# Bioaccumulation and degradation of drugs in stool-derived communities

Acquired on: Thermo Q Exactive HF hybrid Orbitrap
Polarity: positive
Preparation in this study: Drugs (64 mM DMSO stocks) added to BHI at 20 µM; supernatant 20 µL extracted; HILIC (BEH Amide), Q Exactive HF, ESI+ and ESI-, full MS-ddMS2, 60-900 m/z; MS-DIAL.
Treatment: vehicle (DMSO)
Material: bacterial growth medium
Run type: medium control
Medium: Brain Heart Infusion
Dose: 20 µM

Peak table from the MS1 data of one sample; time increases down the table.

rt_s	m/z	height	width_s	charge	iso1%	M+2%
62	236.1758	3.1e5	6	-	-	-
62	314.0904	3.1e5	5	-	-	-
63	146.1176	2.6e6	4	-	-	-
63	259.1077	1.3e6	6	1	17	-
63	184.0971	1.2e6	5	-	-	-
63	236.1006	8.8e5	6	-	-	-
63	231.9904	8.8e5	5	-	-	-
63	291.9938	8.4e5	5	-	-	-
63	223.1078	6.4e5	7	-	-	-
63	299.1602	5.0e5	4	-	-	-
63	142.0864	3.7e5	7	-	-	-
63	390.2025	3.6e5	8	-	-	-
63	217.1337	3.2e5	12	-	-	-
63	218.1024	3.2e5	7	-	-	-
63	144.0656	8.7e5	7	-	-	-
63	372.0644	4.3e5	3	-	-	-
63	465.2113	3.4e5	6	-	-	-
63	197.0924	3.3e6	6	1	11	-
63	277.1184	1.9e6	4	1	25	-
63	228.0867	7.9e5	5	-	-	-
63	243.1129	4.7e5	11	-	-	-
63	455.1226	4.4e5	7	-	-	-
63	368.1585	4.1e5	10	-	-	-
63	263.1061	3.3e5	6	-	-	-
63	374.2286	3.2e5	15	-	-	-
64	139.0503	1.4e6	4	-	-	-
64	345.1658	9.1e5	8	-	-	-
64	289.1757	8.3e5	11	-	-	-
64	188.0918	7.2e5	5	-	-	-
64	79.0348	5.2e5	19	-	-	-
64	465.1071	4.0e5	3	-	-	-
64	522.1647	3.5e5	3	-	-	-
64	156.0656	3.4e5	8	-	-	-
64	245.1496	2.0e6	9	1	15	-
64	449.2371	1.5e6	9	1	27	-
64	441.2709	1.0e6	9	-	-	-
64	229.0641	8.5e5	6	-	-	-
64	141.0852	6.1e5	6	-	-	-
65	186.1237	2.2e6	6	-	-	-
65	283.1291	6.1e5	5	-	-	-
65	277.0854	4.1e5	6	-	-	-
65	198.0760	3.9e5	7	-	-	-
65	281.0222	3.8e5	6	-	-	-
65	183.0765	3.2e5	6	-	-	-
65	322.0485	3.4e6	5	1	14	-
65	507.1178	1.4e6	4	1	24	-
65	440.2144	1.1e6	6	1	25	-
65	212.1281	7.7e5	9	-	-	-
65	268.0728	5.1e5	6	-	-	-
65	154.0499	4.2e5	5	-	-	-
65	197.0380	3.4e5	9	-	-	-
65	453.1982	3.0e6	4	1	26	-
65	163.1230	2.8e6	7	1	12	-
65	249.0845	1.4e6	4	-	-	-
65	138.0914	1.0e6	12	-	-	-
65	185.0710	4.5e5	7	-	-	-
65	320.0533	3.4e5	4	-	-	-
66	229.1333	2.9e6	15	1	12	-
66	363.0750	7.8e5	5	-	-	-
66	217.1183	6.8e5	7	-	-	-
66	158.1289	6.6e5	6	-	-	-
66	472.1863	3.6e5	6	-	-	-
66	222.0795	5.1e5	7	-	-	-
66	487.1857	4.2e5	3	-	-	-
67	438.1984	2.8e6	4	1	26	-
67	261.0904	2.7e6	5	1	11	-
67	492.1179	9.5e5	5	-	-	-
67	526.1054	6.4e5	5	-	-	-
67	214.1075	5.7e5	7	-	-	-
67	240.1343	5.2e5	9	-	-	-
67	541.1052	5.1e5	4	-	-	-
67	473.2608	5.1e5	11	-	-	-
67	154.0863	1.8e6	13	-	-	-
67	460.1804	1.0e6	4	1	28	-
67	243.1485	6.0e5	5	-	-	-
67	356.0362	5.6e5	6	-	-	-
67	281.1070	4.3e5	11	-	-	-
67	198.1238	3.6e6	8	1	10	-
67	181.0794	7.2e5	9	-	-	-
67	312.1918	5.1e5	8	-	-	-
67	230.1216	4.7e5	6	-	-	-
67	250.0590	4.4e5	6	-	-	-
67	509.1337	4.3e5	4	-	-	-
67	279.0831	4.3e5	9	-	-	-
67	227.0850	3.4e5	9	-	-	-
67	626.3291	3.2e5	8	-	-	-
68	152.0706	1.6e6	7	-	-	-
68	198.0873	6.2e5	6	-	-	-
68	209.1285	3.5e5	10	-	-	-
68	227.1158	3.1e5	7	-	-	-
68	81.0174	3.9e6	4	-	-	-
68	116.1072	9.1e5	6	-	-	-
68	232.0829	7.5e5	8	-	-	-
68	248.1131	6.9e5	11	-	-	-
68	105.0661	6.7e5	6	-	-	-
68	72.0449	5.3e5	5	-	-	-
68	648.3273	4.0e5	9	-	-	-
68	167.1009	3.2e5	17	-	-	-
69	248.1007	2.0e6	8	-	-	-
69	324.0641	1.0e6	5	-	-	-
69	129.0659	8.7e5	7	-	-	-
69	213.1001	7.9e5	7	-	-	-
69	258.1336	6.8e5	15	-	-	-
69	84.0448	6.8e5	9	-	-	-
69	494.1340	5.5e5	4	-	-	-
69	264.0746	3.7e5	7	-	-	-
69	365.0907	3.3e5	6	-	-	-
70	158.0812	4.3e6	4	1	8	-
70	111.0919	2.8e6	2	1	12	-
70	153.0659	2.3e6	4	-	-	-
70	193.0584	1.2e6	4	-	-	-
70	176.0917	1.1e6	4	-	-	-
70	253.1180	1.1e6	13	-	-	-
70	136.0427	5.7e5	6	-	-	-
70	404.1539	4.6e5	4	-	-	-
70	281.1860	4.4e5	15	-	-	-
70	355.1862	3.7e5	9	-	-	-
70	166.0975	3.2e6	15	-	-	-
70	74.0969	2.6e6	13	-	-	-
70	100.0760	2.1e6	7	-	-	-
70	190.0975	4.5e5	9	-	-	-
70	61.2742	4.2e5	8	-	-	-
70	445.1805	4.0e5	5	-	-	-
70	456.1910	3.3e5	4	-	-	-
70	128.1071	8.4e5	11	-	-	-
70	251.1755	7.1e5	7	-	-	-
70	283.1229	5.2e5	7	-	-	-
70	303.1482	4.5e5	5	-	-	-
70	210.1237	3.3e5	10	-	-	-
71	267.0774	3.5e6	8	1	12	-
71	247.1111	3.0e6	10	-	-	-
71	215.1178	1.8e6	7	1	19	-
71	290.1531	1.1e6	7	1	17	-
71	312.0277	8.7e5	6	-	-	-
71	307.0487	8.7e5	6	-	-	-
71	423.1987	8.4e5	5	-	-	-
71	233.1131	7.6e5	14	-	-	-
71	477.1178	6.5e5	4	-	-	-
71	61.2732	6.3e5	8	-	-	-
71	371.2290	3.6e5	30	-	-	-
71	289.1547	3.4e5	8	-	-	-
71	269.0929	3.2e5	9	-	-	-
71	173.1074	3.1e5	13	-	-	-
71	212.1183	3.1e5	7	-	-	-
71	283.0514	9.8e5	7	-	-	-
72	100.0396	1.6e6	6	-	-	-
72	487.2302	5.1e5	5	-	-	-
72	117.0660	5.0e5	6	-	-	-
72	509.2121	4.3e5	4	-	-	-
72	250.1162	8.7e5	9	-	-	-
72	138.1107	3.0e6	8	-	-	-
72	260.1058	1.6e6	8	-	-	-
72	213.0870	6.7e5	6	-	-	-
73	156.1132	1.1e6	8	-	-	-
73	111.0919	4.2e6	4	-	-	-
73	295.1111	6.1e5	8	-	-	-
73	79.0090	4.5e5	4	-	-	-
73	207.1492	3.3e5	13	-	-	-
74	314.0900	9.9e5	8	-	-	-
74	214.1338	6.8e5	9	-	-	-
74	222.0873	6.2e5	9	-	-	-
74	95.0607	3.1e5	10	-	-	-
74	293.1132	2.5e6	7	-	-	-
74	263.1238	1.4e6	8	-	-	-
74	139.1230	9.2e5	8	-	-	-
74	182.0925	3.9e5	7	-	-	-
74	284.1030	3.4e5	9	-	-	-
74	568.2403	3.2e5	4	-	-	-
74	376.0590	5.9e5	5	-	-	-
74	177.1386	5.4e5	9	-	-	-
75	211.1077	2.0e6	11	-	-	-
75	278.1863	4.1e5	10	-	-	-
75	127.0391	1.7e6	8	-	-	-
75	239.1391	9.2e5	8	-	-	-
75	311.0736	8.1e5	8	1	16	-
75	206.0561	5.6e5	6	-	-	-
75	231.0798	5.3e5	7	-	-	-
75	573.2431	5.1e5	5	1	33	-
75	69.0328	5.1e5	8	-	-	-
75	323.1117	4.5e5	9	-	-	-
75	69.0340	3.6e5	8	-	-	-
75	333.2023	3.6e5	6	-	-	-
75	159.0765	3.5e5	7	-	-	-
75	136.0217	3.1e5	59	-	-	-
76	321.1922	3.4e5	7	-	-	-
76	260.1121	5.1e5	5	-	-	-
77	124.0951	8.0e5	9	-	-	-
77	160.0970	3.5e5	7	-	-	-
77	169.0584	2.2e6	5	1	7	-
77	120.0810	2.0e6	10	1	12	-
77	156.0656	3.5e5	9	-	-	-
78	166.0864	3.7e6	10	1	10	-
78	230.1024	1.7e6	33	-	-	-
78	231.1340	1.7e6	8	-	-	-
78	446.1958	1.5e6	13	1	24	-
78	195.1130	1.1e6	6	1	13	-
78	207.1241	7.2e5	43	-	-	-
78	184.1160	6.6e5	12	-	-	-
78	259.1290	5.8e5	9	-	-	-
78	293.1466	4.3e5	3	-	-	-
